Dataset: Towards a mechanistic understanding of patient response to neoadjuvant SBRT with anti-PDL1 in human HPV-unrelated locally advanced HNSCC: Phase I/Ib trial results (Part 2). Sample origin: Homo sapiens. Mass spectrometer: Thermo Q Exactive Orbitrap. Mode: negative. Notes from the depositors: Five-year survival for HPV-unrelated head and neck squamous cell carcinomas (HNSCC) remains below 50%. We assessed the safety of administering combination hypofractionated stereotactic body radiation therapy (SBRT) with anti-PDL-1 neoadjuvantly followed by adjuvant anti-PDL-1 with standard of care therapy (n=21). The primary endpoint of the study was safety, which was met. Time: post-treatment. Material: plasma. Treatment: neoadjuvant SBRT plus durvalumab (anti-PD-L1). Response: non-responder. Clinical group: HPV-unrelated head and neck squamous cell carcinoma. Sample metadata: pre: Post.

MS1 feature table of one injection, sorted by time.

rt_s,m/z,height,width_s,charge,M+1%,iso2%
51,196.899,7.7e4,8,-,-,-
51,220.887,7.3e4,8,-,-,-
51,100.963,6.9e4,11,-,-,-
51,166.956,6.7e4,7,-,-,-
51,164.977,5.7e4,8,-,-,-
51,182.930,4.7e4,7,-,-,-
51,138.940,4.5e4,7,-,-,-
51,198.897,2.2e4,8,-,-,-
51,240.889,2.2e4,5,-,-,-
51,272.921,1.9e4,4,-,-,-
51,238.884,1.8e4,5,-,-,-
51,368.985,1.4e4,15,-,-,-
51,140.932,1.4e4,8,-,-,-
51,216.928,1.3e4,9,-,-,-
51,240.882,1.3e4,5,-,-,-
51,213.001,1.2e4,10,-,-,-
51,184.949,1.2e4,10,-,-,-
51,176.909,1.1e4,7,-,-,-
51,178.902,1.1e4,7,-,-,-
51,156.924,1.1e4,13,-,-,-
51,240.947,1.1e4,6,-,-,-
51,143.914,1.1e4,14,-,-,-
51,385.957,1.0e4,11,-,-,-
51,96.987,1.0e4,6,-,-,-
51,174.917,1.0e4,7,-,-,-
51,206.911,1.0e4,6,-,-,-
51,216.863,1.0e4,7,-,-,-
51,156.954,9.0e3,13,-,-,-
51,222.884,8.6e3,11,-,-,-
51,236.918,8.4e3,2,-,-,-
51,217.033,8.1e3,6,-,-,-
51,253.809,9.0e4,55,-,-,-
51,74.960,7.4e4,13,-,-,-
51,180.951,4.7e4,7,-,-,-
51,158.943,3.1e4,9,-,-,-
51,154.927,2.9e4,14,-,-,-
51,76.957,2.7e4,11,-,-,-
51,184.967,2.4e4,5,-,-,-
51,156.907,1.4e4,7,-,-,-
51,72.968,1.4e4,10,-,-,-
51,118.941,1.3e4,11,-,-,-
51,132.922,1.2e4,5,-,-,-
51,216.902,9.6e3,6,-,-,-
52,148.043,3.0e4,3,-,-,-
52,188.905,1.9e4,11,-,-,-
52,136.961,1.4e4,13,-,-,-
52,135.030,1.7e5,3,-,-,-
52,202.048,6.0e4,3,-,-,-
52,248.054,3.7e4,3,-,-,-
53,198.074,1.5e5,3,-,-,-
53,170.079,6.0e4,3,-,-,-
53,212.090,3.9e4,3,-,-,-
53,243.062,3.7e4,4,-,-,-
53,238.067,3.0e4,3,-,-,-
53,214.069,1.9e4,3,-,-,-
53,188.045,1.7e4,3,-,-,-
53,151.025,1.5e4,4,-,-,-
53,289.995,1.1e4,30,-,-,-
53,366.985,7.4e3,5,-,-,-
53,214.048,2.0e4,3,-,-,-
53,349.005,1.2e4,20,-,-,-
53,192.022,1.1e4,30,-,-,-
54,136.890,1.6e5,25,-,-,-
54,135.893,5.3e4,25,-,-,-
54,162.892,4.6e4,55,-,-,-
54,160.892,3.3e4,56,-,-,-
54,159.893,3.2e4,56,-,-,-
54,132.899,2.5e4,19,-,-,-
54,104.034,2.1e4,14,-,-,-
54,344.005,2.0e4,27,-,-,-
54,137.891,2.0e4,26,-,-,-
54,132.981,1.9e4,17,-,-,-
54,158.892,1.8e4,47,-,-,-
54,159.014,1.8e4,25,-,-,-
54,164.894,1.8e4,55,-,-,-
54,348.998,1.7e4,14,-,-,-
54,117.003,1.6e4,27,-,-,-
54,383.987,1.5e4,12,-,-,-
54,95.979,1.2e4,25,-,-,-
54,156.920,1.1e4,18,-,-,-
54,74.992,1.1e4,10,-,-,-
54,152.938,9.3e3,30,-,-,-
54,199.097,9.2e3,11,-,-,-
54,156.942,8.6e3,8,-,-,-
54,352.997,8.5e3,27,-,-,-
54,207.946,7.9e3,10,-,-,-
54,173.056,7.1e3,12,-,-,-
54,99.055,6.4e3,7,-,-,-
55,344.999,1.6e4,21,-,-,-
55,341.999,1.2e4,26,-,-,-
55,351.997,7.9e3,24,-,-,-
55,90.008,7.9e4,26,-,-,-
55,99.990,5.3e4,3,-,-,-
55,107.011,1.5e4,5,-,-,-
55,107.995,1.4e4,24,-,-,-
55,121.998,1.3e4,29,-,-,-
55,171.019,7.2e3,24,-,-,-
56,66.008,4.2e4,32,-,-,-
56,96.976,7.1e3,47,-,-,-
56,111.044,5.5e3,4,-,-,-
